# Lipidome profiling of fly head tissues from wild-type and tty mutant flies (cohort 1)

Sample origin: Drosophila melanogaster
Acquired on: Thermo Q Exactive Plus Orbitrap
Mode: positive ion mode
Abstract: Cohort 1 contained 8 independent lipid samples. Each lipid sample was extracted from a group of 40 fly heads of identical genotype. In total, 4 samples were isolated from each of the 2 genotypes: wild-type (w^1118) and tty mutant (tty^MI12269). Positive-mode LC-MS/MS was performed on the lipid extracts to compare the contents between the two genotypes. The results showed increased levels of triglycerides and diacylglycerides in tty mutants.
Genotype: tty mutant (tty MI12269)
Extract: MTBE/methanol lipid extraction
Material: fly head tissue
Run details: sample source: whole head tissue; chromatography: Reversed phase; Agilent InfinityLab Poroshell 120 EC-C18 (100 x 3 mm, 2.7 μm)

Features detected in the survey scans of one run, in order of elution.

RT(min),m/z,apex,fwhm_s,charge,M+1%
11.55,551.425,1.2e5,14,1,54
11.56,401.342,1.5e5,17,1,29
11.56,806.490,7.0e4,15,-,-
11.57,313.180,1.3e5,10,-,-
11.58,327.227,5.6e5,11,1,21
11.58,545.456,2.2e5,16,-,-
11.58,827.468,1.2e5,9,1,62
11.58,369.242,1.1e5,12,-,-
11.58,554.342,9.8e4,13,1,46
11.58,375.157,9.8e4,22,-,-
11.58,899.466,8.6e4,6,1,56
11.58,327.174,7.8e4,12,-,-
11.58,670.441,7.4e4,15,-,-
11.58,506.419,6.6e4,17,-,-
11.59,877.483,5.8e5,11,1,48
11.59,822.512,3.7e5,12,1,42
11.60,648.460,5.2e5,16,1,37
11.60,855.502,5.2e5,12,1,49
11.60,736.535,2.6e5,16,1,50
11.60,331.320,1.1e5,12,1,25
11.60,381.231,6.9e4,8,-,-
11.61,351.287,4.8e5,9,1,24
11.61,805.487,1.7e5,16,-,-
11.61,456.368,1.4e5,13,1,34
11.61,738.506,1.0e5,20,1,47
11.61,546.460,7.2e4,17,-,-
11.61,609.483,6.6e4,8,-,-
11.65,588.447,1.8e5,13,1,43
11.65,321.240,7.4e4,21,-,-
11.66,595.472,6.5e5,15,1,44
11.66,358.308,5.9e5,9,1,17
11.66,730.465,4.2e5,13,-,-
11.66,398.399,2.2e5,10,1,31
11.66,370.368,2.0e5,11,1,24
11.66,453.372,1.1e5,11,-,-
11.66,331.203,9.7e4,9,-,-
11.66,495.440,9.6e4,17,1,48
11.66,356.279,5.5e5,11,1,24
11.66,375.323,3.2e5,9,1,27
11.66,419.373,2.8e5,11,1,27
11.66,381.384,2.5e5,11,1,27
11.66,319.299,2.3e5,12,-,-
11.66,518.358,1.6e5,11,1,37
11.66,357.300,1.5e5,16,-,-
11.66,636.460,1.1e5,12,-,-
11.66,454.462,7.9e4,9,-,-
11.66,426.430,7.6e4,8,-,-
11.67,510.452,6.1e5,13,1,39
11.67,415.335,2.2e5,11,1,27
11.67,342.336,1.2e5,11,-,-
11.67,338.305,9.4e4,8,-,-
11.67,386.363,8.2e4,15,-,-
11.68,783.490,5.0e5,14,1,23
11.68,436.399,3.0e5,12,-,-
11.68,441.355,2.0e5,10,1,31
11.68,818.437,1.8e5,12,1,59
11.69,804.467,4.0e5,12,-,-
11.69,567.380,3.4e5,10,1,34
11.69,546.401,2.7e5,11,-,-
11.69,354.336,2.3e5,11,-,-
11.69,607.552,1.9e5,10,1,44
11.69,731.469,1.8e5,14,1,27
11.69,440.446,1.7e5,10,-,-
11.69,328.206,8.7e4,12,-,-
11.70,311.179,3.7e5,11,1,27
11.70,824.444,2.8e5,12,1,61
11.70,629.534,8.9e4,8,-,-
11.70,400.378,8.4e4,16,-,-
11.70,539.294,7.6e4,7,-,-
11.71,351.326,1.8e5,14,-,-
11.71,508.188,7.5e4,11,-,-
11.72,606.413,1.5e5,14,-,-
11.72,498.382,8.5e4,11,-,-
11.72,527.387,7.3e4,9,-,-
11.72,831.502,6.9e5,10,1,48
11.72,853.483,4.8e5,10,1,50
11.72,561.535,2.0e5,13,-,-
11.72,414.430,1.3e5,12,-,-
11.72,966.982,1.1e5,5,2,85
11.72,622.463,8.8e4,10,-,-
11.72,437.403,7.4e4,12,-,-
11.73,372.256,1.9e5,11,1,27
11.73,774.565,1.3e5,25,-,-
11.74,810.549,2.2e5,9,-,-
11.74,449.337,6.5e4,9,-,-
11.75,621.460,1.9e5,12,-,-
11.75,444.368,1.1e5,15,-,-
11.75,562.538,8.3e4,15,-,-
11.75,357.336,6.9e4,12,-,-
11.75,470.448,6.5e4,7,-,-
11.75,798.587,6.5e4,10,1,54
11.76,465.377,1.4e5,11,-,-
11.76,604.453,1.1e5,11,-,-
11.76,355.357,6.6e4,19,-,-
11.78,450.357,1.1e5,14,1,43
11.78,393.290,5.1e5,12,1,12
11.78,469.444,3.8e5,12,-,-
11.78,778.463,3.3e5,8,1,47
11.78,422.326,1.4e5,11,-,-
11.78,418.352,1.4e5,12,-,-
